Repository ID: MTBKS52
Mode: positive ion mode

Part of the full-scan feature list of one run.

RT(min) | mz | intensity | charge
7.54 | 277.221 | 9.6e1 | -
7.54 | 714.411 | 7.1e1 | 1
7.54 | 266.065 | 5.4e1 | -
7.55 | 307.093 | 6.6e1 | -
7.55 | 353.236 | 6.1e1 | -
7.56 | 366.153 | 5.2e1 | -
7.64 | 598.318 | 5.1e1 | -
7.65 | 179.146 | 1.6e2 | -
7.65 | 161.136 | 1.2e2 | 1
7.65 | 238.070 | 5.9e1 | -
7.70 | 279.097 | 5.2e1 | -
7.75 | 186.964 | 5.7e1 | -
7.81 | 186.960 | 5.3e1 | -
7.89 | 549.311 | 1.6e2 | 1
7.89 | 638.244 | 5.5e1 | -
7.90 | 567.319 | 6.8e1 | 1
8.01 | 186.962 | 5.3e1 | -
8.07 | 113.967 | 6.9e1 | -
8.24 | 128.955 | 6.7e1 | 1
8.30 | 186.961 | 5.5e1 | -
8.36 | 186.964 | 6.0e1 | -
8.52 | 128.955 | 6.1e1 | -
8.54 | 128.957 | 6.3e1 | 1
8.81 | 113.967 | 5.7e1 | -
8.84 | 186.963 | 4.9e1 | -
8.89 | 186.962 | 5.4e1 | -
9.04 | 432.239 | 1.2e2 | 1
9.04 | 418.228 | 1.1e2 | -
9.04 | 105.072 | 6.5e1 | 1
9.05 | 387.183 | 4.3e2 | 1
9.07 | 409.166 | 5.6e1 | -
9.50 | 113.967 | 6.1e1 | -
9.58 | 186.964 | 5.9e1 | -
9.68 | 141.964 | 4.8e1 | -
9.69 | 130.970 | 5.0e1 | -
9.85 | 158.966 | 1.2e2 | -
10.27 | 353.271 | 5.9e1 | -
10.64 | 730.298 | 7.7e1 | -
10.65 | 699.362 | 8.1e1 | 1
10.65 | 730.292 | 7.5e1 | -
10.65 | 353.274 | 2.2e2 | -
10.65 | 694.406 | 1.2e2 | 1
10.65 | 731.294 | 5.9e1 | -
10.68 | 519.332 | 9.7e1 | -
10.72 | 476.283 | 1.3e2 | 1
10.77 | 518.329 | 3.2e2 | -
10.88 | 141.964 | 5.3e1 | -
10.89 | 113.967 | 5.2e1 | -
10.98 | 158.966 | 9.7e1 | -
11.02 | 277.222 | 1.4e2 | 1
11.18 | 333.248 | 5.6e1 | 1
11.24 | 158.967 | 8.0e1 | -
11.42 | 522.316 | 7.5e1 | -
11.48 | 333.247 | 6.3e1 | -
11.50 | 522.331 | 8.9e1 | -
11.51 | 487.251 | 1.3e2 | -
11.51 | 335.267 | 6.4e1 | -
11.53 | 478.297 | 3.8e2 | 1
11.53 | 469.239 | 6.0e1 | 1
11.54 | 579.286 | 6.4e1 | 1
11.55 | 479.303 | 1.1e2 | 1
11.58 | 520.344 | 7.8e2 | 1
11.58 | 579.295 | 7.1e1 | -
11.61 | 537.308 | 6.3e1 | -
11.64 | 353.274 | 1.6e2 | -
11.80 | 158.967 | 6.7e1 | -
12.01 | 335.273 | 6.8e1 | -
12.08 | 335.282 | 6.2e1 | -
12.14 | 579.298 | 5.2e1 | -
12.19 | 454.302 | 7.1e1 | -
12.20 | 497.349 | 7.3e1 | -
12.24 | 496.346 | 2.3e2 | -
12.30 | 158.965 | 5.5e1 | -
12.30 | 158.968 | 4.9e1 | -
12.46 | 139.990 | 5.3e1 | -
12.48 | 139.992 | 5.8e1 | -
12.59 | 522.362 | 1.6e2 | 1
12.63 | 139.990 | 5.5e1 | -
12.95 | 184.991 | 5.4e1 | -
12.97 | 139.991 | 6.8e1 | -
13.41 | 141.983 | 5.3e1 | -
13.41 | 143.964 | 5.3e1 | -
13.49 | 184.991 | 5.4e1 | -
13.55 | 311.262 | 1.1e2 | -
14.01 | 143.965 | 6.0e1 | -
14.01 | 141.000 | 4.8e1 | -
14.09 | 184.991 | 7.0e1 | -
14.23 | 531.411 | 5.2e1 | -
14.29 | 184.990 | 7.6e1 | -
14.32 | 633.419 | 5.5e1 | 1
14.39 | 184.992 | 6.7e1 | -
14.39 | 466.266 | 6.3e1 | -
14.43 | 448.259 | 7.2e1 | -
14.44 | 505.261 | 6.0e1 | -
14.47 | 539.196 | 7.8e1 | 1
14.49 | 466.270 | 7.0e1 | -
14.53 | 447.255 | 2.4e2 | -
14.53 | 311.263 | 8.4e1 | -
14.59 | 465.266 | 2.6e2 | -
14.60 | 505.259 | 7.5e1 | -
14.60 | 448.263 | 5.6e1 | -
14.61 | 270.100 | 6.1e1 | -
14.62 | 448.257 | 6.8e1 | -
14.63 | 143.964 | 7.3e1 | -
14.68 | 637.312 | 6.8e1 | -
14.68 | 243.889 | 5.0e1 | -
14.77 | 541.197 | 4.9e1 | -
14.82 | 140.999 | 5.9e1 | -
14.87 | 313.279 | 7.0e1 | -
14.87 | 539.192 | 5.5e1 | -
14.93 | 182.970 | 4.9e1 | -
15.02 | 313.280 | 6.3e1 | -
15.04 | 186.984 | 6.2e1 | -
15.05 | 243.889 | 7.9e1 | -
15.11 | 112.017 | 4.3e2 | -
15.14 | 139.991 | 2.0e2 | -
15.15 | 113.018 | 9.0e1 | -
15.16 | 184.990 | 1.2e2 | -
15.18 | 140.998 | 8.1e1 | -
15.18 | 243.890 | 8.1e1 | -
15.20 | 115.968 | 6.7e1 | -
15.20 | 145.959 | 5.7e1 | -
15.21 | 100.510 | 2.1e2 | -
15.21 | 100.014 | 6.1e1 | -
15.23 | 111.017 | 8.2e2 | -
15.23 | 111.524 | 1.6e2 | -
15.24 | 143.965 | 1.2e2 | -
15.24 | 110.020 | 7.7e1 | -
15.27 | 186.985 | 6.6e1 | -
15.28 | 112.520 | 9.4e1 | -
15.28 | 223.993 | 5.3e1 | -
15.30 | 182.971 | 8.7e1 | -
15.31 | 243.892 | 8.3e1 | -
15.32 | 593.281 | 1.1e2 | 1
15.35 | 186.981 | 6.2e1 | -
15.36 | 141.962 | 1.1e2 | -
15.37 | 783.580 | 1.0e2 | -
15.39 | 184.990 | 1.0e2 | -
15.41 | 243.887 | 7.4e1 | -
15.44 | 182.971 | 8.8e1 | -
15.44 | 564.559 | 5.5e1 | -
15.45 | 782.575 | 1.7e2 | 1
15.45 | 243.890 | 6.8e1 | -
15.48 | 140.999 | 6.7e1 | -
15.49 | 552.556 | 4.9e1 | -
15.52 | 524.527 | 5.0e1 | -
15.53 | 141.966 | 9.6e1 | -
15.58 | 538.535 | 5.0e1 | -
15.58 | 223.996 | 4.9e1 | -
15.63 | 538.543 | 5.3e1 | -
15.64 | 757.563 | 1.0e2 | -
15.64 | 550.535 | 6.0e1 | -
15.64 | 554.576 | 5.0e1 | -
15.66 | 243.891 | 5.4e1 | -
15.67 | 564.557 | 6.8e1 | -
15.68 | 406.334 | 1.5e2 | -
15.69 | 338.346 | 2.8e2 | 1
15.69 | 384.356 | 9.8e1 | -
15.70 | 384.351 | 9.1e1 | -
15.70 | 407.337 | 5.4e1 | -
15.71 | 756.561 | 2.6e2 | -
15.71 | 566.569 | 6.0e1 | -
15.71 | 608.617 | 5.5e1 | -
15.71 | 594.605 | 5.0e1 | -
15.71 | 223.993 | 4.9e1 | 1
15.72 | 782.578 | 1.5e2 | -
15.72 | 536.521 | 5.4e1 | -
15.72 | 758.562 | 4.9e1 | -
15.75 | 243.893 | 5.2e1 | -
15.75 | 933.656 | 5.0e1 | -
15.75 | 938.592 | 8.3e1 | -
15.79 | 937.595 | 1.4e2 | -
15.79 | 932.638 | 8.2e1 | -
15.79 | 564.557 | 6.8e1 | -
15.79 | 568.585 | 5.2e1 | -
15.80 | 757.567 | 1.3e2 | -
15.80 | 395.224 | 8.9e1 | 1
15.80 | 618.598 | 5.2e1 | -
15.80 | 397.210 | 5.0e1 | -
15.80 | 604.585 | 5.3e1 | -
15.81 | 606.604 | 6.2e1 | 1
15.81 | 554.572 | 5.9e1 | -
15.81 | 384.362 | 5.4e1 | -
15.82 | 566.569 | 7.9e1 | -
15.82 | 540.550 | 5.3e1 | -
15.82 | 397.216 | 5.3e1 | -
15.82 | 634.629 | 5.2e1 | -
15.84 | 622.636 | 6.0e1 | -
15.85 | 184.990 | 7.6e1 | -
15.85 | 620.613 | 5.0e1 | -
15.86 | 758.573 | 4.9e1 | -
15.86 | 620.619 | 5.4e1 | 1
15.87 | 590.567 | 5.3e1 | -
15.88 | 184.993 | 6.8e1 | -
15.88 | 141.962 | 6.3e1 | -
15.88 | 576.555 | 5.9e1 | -
15.88 | 540.558 | 5.1e1 | 1
15.89 | 536.529 | 4.9e1 | -
15.90 | 568.580 | 5.2e1 | -
15.91 | 552.554 | 6.6e1 | -
15.92 | 578.570 | 7.2e1 | -
15.92 | 580.586 | 6.8e1 | -
15.92 | 182.974 | 6.5e1 | -
15.93 | 622.628 | 4.9e1 | -
15.95 | 594.601 | 6.2e1 | -
15.95 | 562.535 | 5.8e1 | 1
15.96 | 554.567 | 5.7e1 | -
15.97 | 552.549 | 6.4e1 | -
15.97 | 813.523 | 5.5e1 | -
15.97 | 783.566 | 5.1e1 | -
15.97 | 730.514 | 4.9e1 | 1
15.97 | 284.298 | 1.2e2 | 1
15.97 | 144.986 | 6.1e1 | -
15.98 | 634.637 | 5.4e1 | -
15.99 | 590.575 | 5.7e1 | -
15.99 | 538.533 | 5.3e1 | -
16.00 | 606.599 | 5.8e1 | -
16.02 | 622.635 | 5.2e1 | -
16.02 | 616.588 | 4.9e1 | -
16.03 | 310.313 | 5.2e2 | 1
16.04 | 782.570 | 8.0e1 | -
16.04 | 566.567 | 6.7e1 | -
16.04 | 604.578 | 5.6e1 | -
16.04 | 367.288 | 5.5e1 | -
16.05 | 141.964 | 7.4e1 | -
16.05 | 618.596 | 5.4e1 | -
16.06 | 592.588 | 7.2e1 | -
16.07 | 782.584 | 9.4e1 | -
16.07 | 636.649 | 5.0e1 | -
16.08 | 184.992 | 6.3e1 | -
16.08 | 413.382 | 4.9e1 | -
16.09 | 580.583 | 7.4e1 | -
16.09 | 576.555 | 5.5e1 | -
16.09 | 582.601 | 4.9e1 | -
16.10 | 604.587 | 6.0e1 | -
16.10 | 524.521 | 5.1e1 | -
16.12 | 620.619 | 5.4e1 | -
16.12 | 590.568 | 5.4e1 | 1
16.13 | 618.603 | 5.2e1 | -
16.13 | 568.587 | 6.0e1 | -
16.14 | 606.601 | 6.8e1 | -
16.14 | 622.628 | 5.8e1 | 1
16.16 | 338.350 | 7.5e1 | -
16.17 | 578.565 | 6.2e1 | 1
16.17 | 538.542 | 5.4e1 | -
16.18 | 336.331 | 1.6e2 | -
16.18 | 578.574 | 7.3e1 | -
16.18 | 566.569 | 6.4e1 | -
16.18 | 564.554 | 6.2e1 | -
16.19 | 562.534 | 5.0e1 | -
16.21 | 634.629 | 6.3e1 | -
16.23 | 552.554 | 5.9e1 | -
16.24 | 550.538 | 6.1e1 | -
16.24 | 608.611 | 6.0e1 | -
16.25 | 538.538 | 5.5e1 | -
16.26 | 562.543 | 5.5e1 | -
16.26 | 618.595 | 5.4e1 | -
16.26 | 616.580 | 4.9e1 | -
16.26 | 648.651 | 4.9e1 | -
16.30 | 594.601 | 6.2e1 | 1
16.33 | 608.623 | 6.6e1 | -
16.33 | 552.550 | 5.4e1 | -
16.34 | 576.556 | 5.4e1 | -
16.34 | 632.616 | 5.3e1 | -
16.35 | 580.592 | 6.5e1 | -
16.37 | 604.585 | 5.7e1 | -
16.37 | 338.348 | 5.6e1 | -
16.37 | 550.537 | 5.0e1 | -
16.38 | 620.617 | 5.1e1 | -
16.39 | 606.601 | 6.9e1 | 1
16.39 | 552.560 | 5.9e1 | 1
16.40 | 578.562 | 5.3e1 | -
16.40 | 618.598 | 5.2e1 | 1
16.42 | 594.599 | 5.8e1 | -
16.42 | 648.650 | 5.1e1 | -
16.43 | 580.578 | 6.0e1 | -
16.45 | 592.582 | 6.8e1 | 1
16.46 | 144.987 | 8.0e1 | -
16.46 | 338.343 | 5.2e1 | -
16.48 | 578.568 | 5.8e1 | -
16.50 | 101.073 | 1.4e2 | -
16.51 | 592.591 | 5.1e1 | -
16.52 | 612.191 | 1.3e2 | -
16.55 | 613.191 | 6.2e1 | -
16.55 | 582.596 | 5.0e1 | -
16.56 | 610.190 | 2.7e2 | 1
16.56 | 624.211 | 1.3e2 | 1
16.57 | 608.618 | 5.6e1 | -
16.57 | 578.576 | 5.3e1 | -
16.58 | 606.601 | 5.7e1 | -
16.59 | 625.216 | 5.7e1 | -
16.63 | 578.567 | 5.2e1 | -
16.66 | 414.276 | 2.3e2 | -
16.67 | 413.268 | 9.0e2 | -
16.67 | 391.287 | 5.3e2 | -
16.67 | 803.549 | 2.1e2 | 1
16.67 | 149.027 | 1.7e2 | -
16.67 | 167.041 | 5.0e1 | -
16.68 | 392.296 | 1.7e2 | -
16.68 | 429.251 | 7.3e1 | -
16.68 | 167.037 | 4.8e1 | -
16.68 | 279.168 | 6.9e1 | -
16.68 | 783.596 | 6.2e1 | -
16.68 | 415.281 | 6.1e1 | -
16.69 | 394.314 | 8.0e1 | -
16.70 | 393.303 | 2.4e2 | -
16.74 | 620.610 | 5.8e1 | -
16.74 | 594.601 | 5.2e1 | -
16.75 | 594.608 | 5.9e1 | -
16.82 | 620.619 | 5.5e1 | 1
16.84 | 541.130 | 1.5e2 | -
16.84 | 580.584 | 6.3e1 | -
16.84 | 557.103 | 5.3e1 | -
16.85 | 536.170 | 7.6e2 | 1
16.85 | 550.188 | 1.2e2 | -
16.86 | 542.132 | 8.6e1 | -
16.86 | 551.188 | 7.2e1 | -
16.86 | 543.127 | 6.8e1 | 1
16.87 | 622.628 | 5.8e1 | -
16.89 | 604.591 | 5.7e1 | 1
16.92 | 620.613 | 5.2e1 | -
16.95 | 594.601 | 7.4e1 | -
16.97 | 957.570 | 1.2e2 | -
16.97 | 636.639 | 5.6e1 | -
16.97 | 952.606 | 5.3e1 | -
17.00 | 266.175 | 6.7e1 | -
17.01 | 339.342 | 1.5e3 | -
17.01 | 675.683 | 5.6e2 | 1
17.01 | 338.787 | 3.8e2 | -
17.01 | 321.320 | 2.7e2 | -
17.01 | 338.869 | 2.3e2 | -
17.01 | 250.182 | 1.8e2 | -
17.01 | 228.200 | 1.1e2 | 1
17.01 | 340.360 | 1.9e2 | 1
17.01 | 406.333 | 1.2e2 | -
17.01 | 613.500 | 7.7e1 | -
17.02 | 959.578 | 1.1e3 | 1
17.02 | 954.625 | 3.0e2 | 1
17.03 | 312.334 | 1.3e2 | -
17.03 | 975.550 | 8.1e1 | -
17.03 | 592.584 | 6.2e1 | -
17.03 | 976.573 | 5.0e1 | 1
17.03 | 582.592 | 4.9e1 | -
17.04 | 928.573 | 7.0e1 | 1
17.05 | 933.527 | 1.6e2 | 1
17.05 | 893.495 | 1.1e2 | 1
17.05 | 853.457 | 8.4e1 | 1
17.05 | 915.459 | 4.9e1 | -
17.06 | 662.661 | 5.2e1 | -
17.06 | 792.602 | 2.2e2 | 1
17.07 | 770.626 | 1.4e2 | -
17.07 | 606.595 | 7.8e1 | -
17.07 | 578.566 | 7.1e1 | -
17.07 | 613.500 | 6.4e1 | -
17.07 | 604.583 | 6.3e1 | -
17.07 | 562.535 | 5.3e1 | -
17.07 | 752.614 | 5.1e1 | -
17.08 | 853.472 | 8.4e1 | -
17.08 | 580.586 | 8.3e1 | -
17.08 | 594.593 | 7.8e1 | -
17.08 | 632.615 | 5.3e1 | -
17.09 | 564.558 | 6.6e1 | -
17.09 | 646.636 | 6.2e1 | -
17.09 | 357.268 | 5.2e1 | -
17.09 | 595.604 | 5.1e1 | -
17.10 | 144.987 | 7.8e1 | -
17.10 | 771.628 | 7.5e1 | -
17.10 | 648.647 | 6.9e1 | -
17.10 | 552.554 | 5.9e1 | -
17.11 | 636.645 | 6.5e1 | -
17.11 | 624.642 | 6.1e1 | -
17.11 | 182.195 | 5.5e1 | -
17.11 | 568.592 | 4.9e1 | -
17.12 | 592.585 | 8.3e1 | -
17.12 | 566.567 | 6.4e1 | -
17.12 | 610.632 | 6.4e1 | 1
17.12 | 662.656 | 6.0e1 | -
17.12 | 552.554 | 5.9e1 | -
17.12 | 576.550 | 5.4e1 | -
17.12 | 538.541 | 5.6e1 | -
17.13 | 590.565 | 6.3e1 | -
17.13 | 632.606 | 5.9e1 | -
17.14 | 564.550 | 6.8e1 | -
17.15 | 632.623 | 5.7e1 | -
17.16 | 638.658 | 5.2e1 | -
17.17 | 680.488 | 8.3e1 | -
17.17 | 588.557 | 5.1e1 | -
17.17 | 685.443 | 6.1e2 | 1
17.17 | 708.519 | 5.0e2 | 1
17.17 | 742.510 | 7.8e1 | 1
17.18 | 750.529 | 6.7e2 | 1
17.18 | 764.539 | 5.4e2 | 1
17.18 | 763.524 | 5.0e2 | -
17.18 | 694.503 | 4.1e2 | 1
17.18 | 747.539 | 1.2e2 | 1
17.18 | 701.419 | 6.9e1 | 1
17.18 | 736.553 | 5.8e1 | -
17.19 | 663.463 | 3.6e2 | 1
17.19 | 687.460 | 8.1e1 | -
17.19 | 650.662 | 5.6e1 | -
